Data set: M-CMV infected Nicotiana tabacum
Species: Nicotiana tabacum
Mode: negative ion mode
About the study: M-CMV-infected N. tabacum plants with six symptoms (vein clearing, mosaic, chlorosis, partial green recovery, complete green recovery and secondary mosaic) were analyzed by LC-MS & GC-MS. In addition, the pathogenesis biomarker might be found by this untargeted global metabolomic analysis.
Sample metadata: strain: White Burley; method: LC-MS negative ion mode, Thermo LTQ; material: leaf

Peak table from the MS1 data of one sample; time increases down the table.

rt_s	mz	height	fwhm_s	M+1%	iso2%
5	144.2	1.1e3	15	-	-
11	88.2	1.1e3	7	-	-
18	244.3	4.1e2	4	-	-
19	478.5	5.5e2	3	-	-
19	266.8	4.3e2	18	-	-
22	88.2	1.4e3	17	-	-
27	222.2	5.0e2	5	-	-
30	144.2	1.0e3	13	-	-
32	90.3	1.6e3	3	-	-
34	596.9	3.8e3	2	-	-
34	85.1	3.4e3	2	-	-
34	613.0	3.2e3	2	-	-
34	390.2	2.4e3	3	-	-
34	638.3	1.5e3	2	16	-
34	409.0	2.5e3	3	-	-
34	427.2	9.1e2	3	-	-
34	332.2	2.8e3	3	-	-
34	311.0	8.7e2	2	-	-
34	503.1	8.6e2	2	-	-
34	579.1	4.4e2	3	-	-
35	450.9	3.2e3	2	-	-
35	736.1	8.6e2	3	-	-
36	351.1	3.8e3	2	-	-
36	454.7	3.1e3	2	-	-
36	398.0	3.0e3	2	-	-
36	350.1	1.4e3	2	-	-
36	261.9	7.6e2	2	-	-
36	221.0	2.2e3	4	-	-
36	261.1	2.1e3	3	-	-
36	349.1	1.6e3	3	-	-
37	405.8	2.7e3	4	-	-
37	142.0	2.0e3	2	-	-
37	413.1	1.1e3	3	-	-
37	395.0	3.3e3	2	-	-
37	241.1	3.3e3	2	-	-
37	337.0	1.3e3	2	-	-
37	181.1	1.2e3	1	-	-
37	425.1	9.5e2	5	-	-
37	140.0	8.5e2	3	-	-
37	169.1	2.0e3	10	-	-
37	281.2	1.4e3	1	-	-
38	109.0	3.3e3	1	-	-
38	668.5	3.0e3	4	-	-
38	303.0	2.4e3	3	-	-
38	412.8	2.3e3	3	-	-
38	442.8	1.9e3	3	-	-
38	698.9	1.9e3	4	-	-
38	519.0	1.5e3	4	-	-
38	238.0	3.6e3	1	-	-
38	675.7	3.4e3	3	-	-
38	574.6	3.3e3	2	-	-
38	472.7	3.2e3	2	-	-
38	906.7	3.0e3	2	-	-
38	792.8	3.0e3	3	-	-
38	662.8	3.0e3	4	-	-
38	538.9	2.8e3	3	-	-
38	819.7	2.8e3	2	-	-
38	514.9	2.8e3	3	-	-
38	972.5	2.8e3	3	-	-
38	512.9	2.8e3	3	52	-
38	599.9	2.7e3	4	-	-
38	784.5	2.7e3	3	-	-
38	613.8	2.7e3	3	-	-
38	544.8	2.7e3	3	-	-
38	511.9	2.7e3	4	-	-
38	775.6	2.6e3	3	-	-
38	575.7	2.5e3	3	-	-
38	750.0	2.4e3	2	-	-
38	731.1	2.4e3	3	-	-
38	476.9	2.4e3	5	-	-
38	673.6	2.2e3	2	-	-
38	239.1	2.2e3	5	-	-
38	737.4	2.2e3	3	-	-
38	552.9	2.1e3	4	-	-
38	650.9	2.1e3	4	-	-
38	726.0	2.1e3	4	-	-
38	799.9	2.0e3	3	-	-
38	728.8	2.0e3	3	-	-
38	812.7	2.0e3	4	-	-
38	800.8	2.0e3	3	-	-
38	541.0	2.0e3	4	-	-
38	524.9	2.0e3	4	-	-
38	614.7	1.9e3	2	-	-
38	774.7	1.8e3	3	-	-
38	546.7	1.7e3	2	-	-
38	798.6	1.6e3	3	-	-
38	432.9	1.6e3	5	-	-
38	722.6	1.5e3	3	-	-
38	458.9	1.4e3	3	-	-
38	919.9	1.4e3	3	-	-
38	294.1	1.3e3	4	-	-
39	520.7	3.8e3	2	-	-
39	468.8	3.7e3	1	-	-
39	401.8	3.5e3	4	-	-
39	702.8	3.4e3	2	-	-
39	204.1	3.1e3	2	-	-
39	703.9	3.1e3	2	-	-
39	430.9	3.1e3	3	-	-
39	640.7	3.0e3	3	-	-
39	808.8	2.9e3	3	-	-
